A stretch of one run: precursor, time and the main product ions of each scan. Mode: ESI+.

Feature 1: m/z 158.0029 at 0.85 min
-----
78.997 = 0.08
97.007 = 0.27
106.992 = 0.33
125.002 = 1.00
148.018 = 0.02
158.002 = 0.01
-----

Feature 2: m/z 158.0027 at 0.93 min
-----
60.986 = 0.01
63.002 = 0.04
78.997 = 0.18
97.007 = 0.23
106.992 = 0.81
125.002 = 1.00
134.986 = 0.01
158.002 = 0.03
-----

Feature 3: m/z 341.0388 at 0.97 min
-----
90.976 = 1.00
115.036 = 0.07
133.034 = 0.06
171.050 = 0.05
175.045 = 0.09
185.029 = 0.03
201.060 = 0.10
204.957 = 0.23
217.055 = 0.05
267.002 = 0.06
272.944 = 0.09
281.017 = 0.15
305.017 = 0.03
341.038 = 0.19
-----

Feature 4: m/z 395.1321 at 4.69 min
-----
229.084 = 0.29
271.094 = 0.29
289.109 = 0.28
299.091 = 0.30
317.104 = 0.40
331.120 = 0.35
335.116 = 0.38
345.100 = 0.28
349.130 = 0.33
363.113 = 0.61
363.154 = 0.57
377.122 = 0.53
377.172 = 0.46
395.137 = 1.00
-----

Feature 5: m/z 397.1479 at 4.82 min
-----
213.090 = 0.34
227.106 = 0.26
231.101 = 0.27
259.096 = 0.34
273.112 = 0.29
301.106 = 0.38
305.100 = 0.26
319.119 = 0.41
333.137 = 0.26
337.135 = 0.32
347.119 = 0.41
365.130 = 0.67
379.143 = 0.62
397.151 = 1.00
-----

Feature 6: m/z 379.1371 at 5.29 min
-----
164.070 = 0.23
201.089 = 0.20
273.112 = 0.30
283.095 = 0.20
287.129 = 0.23
301.107 = 0.35
315.123 = 0.22
319.121 = 0.31
333.133 = 0.25
347.119 = 0.45
347.159 = 0.34
361.130 = 0.28
361.167 = 0.21
379.140 = 1.00
-----

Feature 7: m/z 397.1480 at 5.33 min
-----
138.054 = 0.43
231.100 = 0.36
245.115 = 0.34
259.095 = 0.47
273.111 = 0.51
301.106 = 0.44
305.102 = 0.34
319.118 = 0.58
337.132 = 0.34
347.112 = 0.39
365.130 = 0.78
379.140 = 0.37
379.190 = 0.39
397.143 = 1.00
-----

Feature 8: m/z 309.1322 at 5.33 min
-----
147.080 = 0.47
161.095 = 0.63
175.074 = 0.62
185.095 = 0.48
189.090 = 0.85
203.069 = 0.66
203.105 = 0.71
217.083 = 0.57
231.100 = 0.79
249.113 = 0.55
259.058 = 0.56
277.071 = 0.56
277.116 = 1.00
291.123 = 0.68
-----

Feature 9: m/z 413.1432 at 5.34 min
-----
153.054 = 0.47
201.090 = 0.52
215.106 = 0.49
229.085 = 0.58
271.095 = 0.53
275.091 = 0.49
289.106 = 0.64
303.085 = 0.52
317.100 = 0.72
335.108 = 0.64
349.127 = 0.49
363.102 = 0.67
381.120 = 0.68
395.166 = 1.00
-----

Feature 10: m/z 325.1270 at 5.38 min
-----
159.079 = 0.51
177.090 = 0.54
187.074 = 0.57
191.105 = 0.50
201.090 = 0.63
205.084 = 0.63
219.100 = 0.78
233.078 = 0.55
247.094 = 0.86
265.109 = 0.54
279.122 = 0.48
293.105 = 0.56
307.118 = 0.47
325.124 = 1.00
-----

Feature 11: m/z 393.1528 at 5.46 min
-----
213.090 = 0.20
227.106 = 0.27
255.100 = 0.24
269.116 = 0.20
273.112 = 0.20
287.091 = 0.22
287.127 = 0.21
301.108 = 0.24
315.123 = 0.27
333.138 = 0.27
361.135 = 0.43
375.111 = 0.20
375.152 = 0.23
393.157 = 1.00
-----

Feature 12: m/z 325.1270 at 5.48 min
-----
159.080 = 0.48
163.075 = 0.50
173.095 = 0.47
177.090 = 0.47
187.075 = 0.61
191.106 = 0.49
201.090 = 0.54
205.085 = 0.77
219.100 = 0.81
247.094 = 0.76
265.109 = 0.47
279.124 = 0.49
293.110 = 0.67
325.123 = 1.00
-----

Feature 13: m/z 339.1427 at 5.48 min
-----
59.049 = 0.64
173.095 = 0.50
201.090 = 0.53
205.084 = 0.47
215.105 = 0.45
219.100 = 0.57
233.115 = 0.55
243.100 = 0.45
247.093 = 0.44
261.112 = 0.62
279.130 = 0.46
307.124 = 0.62
321.134 = 0.50
339.147 = 1.00
-----

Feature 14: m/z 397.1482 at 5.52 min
-----
114.091 = 0.26
215.105 = 0.28
217.085 = 0.28
231.100 = 0.27
245.116 = 0.26
259.095 = 0.36
273.111 = 0.36
301.106 = 0.37
319.117 = 0.45
333.137 = 0.30
347.113 = 0.31
365.129 = 0.50
379.134 = 0.30
397.146 = 1.00
-----

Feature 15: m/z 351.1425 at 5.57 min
-----
157.101 = 0.33
185.095 = 0.31
217.085 = 0.36
227.106 = 0.31
231.100 = 0.48
245.115 = 0.47
259.093 = 0.33
273.112 = 0.52
287.127 = 0.34
291.126 = 0.39
305.138 = 0.36
319.123 = 0.50
333.134 = 0.42
351.146 = 1.00
-----

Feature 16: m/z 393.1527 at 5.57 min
-----
227.106 = 0.24
255.100 = 0.22
269.116 = 0.22
273.111 = 0.23
287.091 = 0.20
287.127 = 0.25
297.111 = 0.20
301.108 = 0.21
315.122 = 0.32
333.136 = 0.33
343.120 = 0.20
361.134 = 0.39
375.150 = 0.24
393.157 = 1.00
-----

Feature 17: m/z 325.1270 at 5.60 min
-----
159.080 = 0.66
173.095 = 0.59
177.090 = 0.65
187.075 = 0.65
201.090 = 0.62
205.085 = 0.83
219.100 = 0.84
229.085 = 0.54
233.078 = 0.59
247.095 = 1.00
265.103 = 0.68
293.099 = 0.64
307.117 = 0.51
325.124 = 0.83
-----

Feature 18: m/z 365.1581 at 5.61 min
-----
201.090 = 0.30
213.090 = 0.30
217.085 = 0.30
227.105 = 0.30
231.100 = 0.30
259.095 = 0.40
273.112 = 0.30
287.090 = 0.31
287.127 = 0.43
305.103 = 0.30
333.099 = 0.31
333.139 = 0.50
347.149 = 0.36
365.163 = 1.00
-----

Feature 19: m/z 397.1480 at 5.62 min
-----
203.106 = 0.38
217.085 = 0.39
231.101 = 0.47
259.095 = 0.56
273.111 = 0.54
277.107 = 0.37
287.091 = 0.44
301.106 = 0.64
305.104 = 0.38
319.117 = 0.60
347.113 = 0.47
365.125 = 0.61
379.136 = 0.46
397.145 = 1.00
-----

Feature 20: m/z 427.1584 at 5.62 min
-----
70.065 = 0.58
83.049 = 0.64
109.064 = 0.57
175.074 = 0.59
215.106 = 0.57
229.086 = 0.57
243.100 = 0.63
271.095 = 0.72
289.107 = 0.59
303.122 = 0.68
331.116 = 0.72
349.128 = 0.67
377.121 = 0.81
395.138 = 1.00
-----

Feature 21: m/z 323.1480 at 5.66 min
-----
175.074 = 0.68
189.090 = 0.78
203.068 = 0.68
203.105 = 0.80
217.084 = 1.00
217.121 = 0.71
231.099 = 0.64
245.079 = 0.67
245.115 = 0.86
259.104 = 0.61
263.091 = 0.66
263.128 = 0.62
291.130 = 0.98
305.139 = 0.62
-----

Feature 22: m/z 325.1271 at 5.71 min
-----
159.080 = 0.63
173.095 = 0.52
177.090 = 0.62
187.074 = 0.59
191.105 = 0.55
201.090 = 0.58
205.085 = 0.77
219.100 = 0.97
233.078 = 0.62
247.094 = 1.00
265.103 = 0.70
275.091 = 0.48
293.104 = 0.57
325.124 = 0.94
-----

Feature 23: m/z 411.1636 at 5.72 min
-----
213.090 = 0.48
227.106 = 0.51
231.100 = 0.41
241.085 = 0.47
255.100 = 0.44
273.112 = 0.54
287.127 = 0.51
301.106 = 0.54
315.122 = 0.60
333.133 = 0.75
361.129 = 0.42
379.146 = 0.59
393.153 = 0.42
411.167 = 1.00
-----

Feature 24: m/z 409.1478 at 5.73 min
-----
201.090 = 0.28
243.100 = 0.35
271.096 = 0.37
285.112 = 0.33
303.122 = 0.29
313.106 = 0.37
317.103 = 0.29
331.117 = 0.47
349.130 = 0.33
359.109 = 0.27
377.123 = 0.42
377.173 = 0.31
391.134 = 0.35
409.145 = 1.00
-----

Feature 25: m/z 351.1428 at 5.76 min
-----
185.095 = 0.30
217.085 = 0.32
227.106 = 0.34
231.100 = 0.40
245.116 = 0.50
273.111 = 0.48
279.945 = 0.63
287.127 = 0.30
290.960 = 0.30
291.124 = 0.42
305.137 = 0.32
319.125 = 0.55
333.133 = 0.34
351.145 = 1.00
-----

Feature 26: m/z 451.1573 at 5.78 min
-----
227.106 = 0.20
281.117 = 0.21
285.112 = 0.28
299.127 = 0.22
313.106 = 0.30
327.123 = 0.25
345.132 = 0.24
359.113 = 0.25
373.125 = 0.37
391.140 = 0.22
419.133 = 0.39
419.189 = 0.22
433.143 = 0.27
451.153 = 1.00
-----

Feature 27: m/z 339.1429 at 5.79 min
-----
173.095 = 0.50
191.106 = 0.36
201.090 = 0.44
215.106 = 0.43
219.100 = 0.44
233.079 = 0.38
233.115 = 0.46
243.100 = 0.36
247.094 = 0.48
261.112 = 0.63
279.124 = 0.38
307.121 = 0.48
321.133 = 0.38
339.140 = 1.00
-----

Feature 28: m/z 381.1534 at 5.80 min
-----
187.111 = 0.31
201.090 = 0.33
215.105 = 0.40
229.121 = 0.30
243.100 = 0.40
257.116 = 0.37
285.112 = 0.32
289.107 = 0.43
303.122 = 0.47
321.135 = 0.43
331.118 = 0.35
349.136 = 0.63
363.144 = 0.37
381.157 = 1.00
-----

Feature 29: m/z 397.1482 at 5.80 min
-----
59.049 = 0.62
81.069 = 0.46
109.064 = 0.48
141.090 = 0.56
227.106 = 0.47
231.100 = 0.59
259.095 = 0.61
273.111 = 0.54
301.106 = 0.46
319.116 = 0.75
337.133 = 0.52
347.111 = 0.63
365.121 = 0.64
397.143 = 1.00
-----

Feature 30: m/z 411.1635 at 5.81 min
-----
213.090 = 0.43
227.106 = 0.39
231.100 = 0.44
245.116 = 0.42
259.095 = 0.40
273.111 = 0.48
287.123 = 0.44
301.106 = 0.53
315.121 = 0.52
319.119 = 0.39
333.134 = 0.46
361.127 = 0.41
379.144 = 0.62
411.169 = 1.00
-----

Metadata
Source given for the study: environmental samples
Preparation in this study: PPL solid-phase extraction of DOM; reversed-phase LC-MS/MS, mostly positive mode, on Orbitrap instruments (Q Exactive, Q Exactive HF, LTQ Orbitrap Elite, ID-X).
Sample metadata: material: algae extract 45% in marine DOM; method: laboratory 16; extract: PPL solid-phase extraction
Data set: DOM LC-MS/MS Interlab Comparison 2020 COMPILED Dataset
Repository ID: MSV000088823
